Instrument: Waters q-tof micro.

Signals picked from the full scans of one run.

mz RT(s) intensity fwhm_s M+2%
526.443 67 5.0e2 4 -
228.200 68 9.3e2 2 -
167.155 68 8.1e2 4 -
272.256 68 6.4e2 3 -
658.507 68 7.5e2 2 -
556.433 68 5.8e2 1 -
177.113 68 5.0e2 3 -
192.889 68 4.8e2 6 -
790.584 68 5.8e2 2 -
355.368 69 9.8e2 2 -
702.550 69 8.8e2 2 -
746.556 69 4.6e2 4 -
301.144 69 7.7e2 2 -
628.495 69 8.3e2 1 -
732.550 69 5.7e2 1 -
512.411 69 8.1e2 2 -
584.459 69 6.2e2 2 -
133.087 69 5.6e2 1 -
703.539 69 5.1e2 2 -
84.961 69 4.6e2 2 -
400.363 69 8.7e2 2 -
414.206 69 4.6e2 2 -
601.464 70 1.2e3 3 -
430.179 70 8.6e2 3 -
437.316 70 8.8e2 2 -
336.326 70 6.2e2 1 -
100.112 70 4.5e2 5 -
601.472 70 1.1e3 2 -
167.153 70 8.0e2 3 -
572.445 70 6.9e2 2 -
572.471 70 5.2e2 2 -
437.310 71 1.2e3 2 -
465.374 71 5.6e2 2 -
130.163 71 5.6e2 1 -
392.305 71 4.8e2 1 -
482.402 71 1.0e3 4 -
571.464 71 6.1e2 3 -
326.372 71 5.3e2 1 -
239.150 71 9.1e2 3 -
400.173 71 5.9e2 1 -
